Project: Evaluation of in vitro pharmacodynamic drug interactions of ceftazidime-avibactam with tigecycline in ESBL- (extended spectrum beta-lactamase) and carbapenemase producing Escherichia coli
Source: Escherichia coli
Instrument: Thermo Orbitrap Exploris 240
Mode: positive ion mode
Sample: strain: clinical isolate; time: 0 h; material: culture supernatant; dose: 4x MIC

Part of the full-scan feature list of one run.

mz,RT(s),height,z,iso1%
513.267,223,5.3e5,-,-
231.124,224,1.3e6,-,-
723.391,224,1.3e6,1,35
560.328,224,5.6e5,-,-
491.286,225,6.0e6,1,38
231.178,225,5.4e6,1,13
231.160,225,2.4e6,-,-
86.095,225,8.7e5,-,-
385.244,226,3.6e6,-,-
461.242,226,2.9e6,1,23
200.128,226,1.0e6,-,-
639.419,226,1.0e6,1,31
272.199,226,9.7e5,-,-
562.380,226,7.1e5,-,-
233.170,226,5.5e5,-,-
231.121,227,1.3e6,-,-
259.129,227,7.7e5,-,-
69.070,227,7.1e5,-,-
279.133,227,7.1e5,-,-
556.333,227,5.2e5,-,-
231.220,229,8.8e5,-,-
435.176,229,5.3e5,-,-
221.092,230,3.8e6,1,17
231.164,230,3.5e6,-,-
386.248,230,8.5e5,-,-
460.263,230,7.9e5,-,-
196.097,230,5.7e5,-,-
493.229,231,1.8e6,1,26
627.407,231,1.7e6,1,37
131.118,231,1.6e6,-,-
175.086,231,6.0e5,-,-
352.163,231,5.2e5,-,-
160.133,234,3.2e6,-,-
427.205,234,6.0e5,-,-
120.081,235,2.1e6,-,-
270.202,235,6.0e5,-,-
380.218,236,5.5e5,-,-
131.118,237,2.2e6,-,-
426.202,237,1.5e6,-,-
542.354,237,1.4e6,-,-
271.176,237,1.1e6,-,-
639.406,237,6.0e5,-,-
548.284,238,1.1e6,-,-
779.512,238,1.1e6,1,50
221.103,238,7.5e5,-,-
211.144,239,2.0e6,-,-
835.527,239,5.4e5,1,43
120.081,240,2.5e6,-,-
70.064,241,3.1e6,1,10
348.195,241,1.2e6,1,24
442.265,242,1.7e6,1,22
335.171,242,6.8e5,-,-
576.341,243,1.1e6,-,-
229.141,243,9.5e5,-,-
84.081,243,5.8e5,-,-
738.475,244,2.6e6,1,43
297.155,244,5.7e5,-,-
120.081,246,3.0e6,-,-
454.266,246,9.4e5,1,31
295.176,246,2.6e6,-,-
751.506,246,2.2e6,1,47
532.310,246,1.5e6,-,-
431.229,246,7.2e5,-,-
339.166,247,3.0e6,-,-
355.150,248,1.3e6,-,-
477.281,248,6.2e5,-,-
244.193,248,5.4e5,-,-
242.178,249,6.5e5,-,-
392.193,250,7.1e5,-,-
570.349,250,5.4e5,-,-
635.411,251,4.7e6,1,40
311.160,251,6.9e5,-,-
340.169,251,6.4e5,-,-
591.353,251,5.0e5,-,-
432.189,252,1.3e6,1,21
229.172,252,1.2e6,-,-
624.386,252,6.9e5,-,-
395.237,253,4.6e6,1,14
561.300,253,5.8e5,-,-
251.136,254,2.0e6,-,-
242.194,254,6.6e5,-,-
583.296,254,6.0e5,-,-
74.071,255,4.5e6,-,-
72.081,255,2.8e6,-,-
583.392,255,1.4e6,-,-
669.396,255,1.2e6,-,-
467.297,255,1.0e6,-,-
656.365,255,7.6e5,-,-
612.381,255,7.4e5,-,-
183.149,256,2.5e6,-,-
416.215,256,1.3e6,-,-
228.417,256,1.2e6,-,-
543.360,256,1.1e6,-,-
578.321,256,1.1e6,-,-
267.110,256,6.5e5,-,-
587.387,257,1.7e6,-,-
539.318,258,6.0e6,1,29
554.354,258,7.2e5,-,-
670.400,258,6.1e5,-,-
229.164,259,3.9e6,-,-
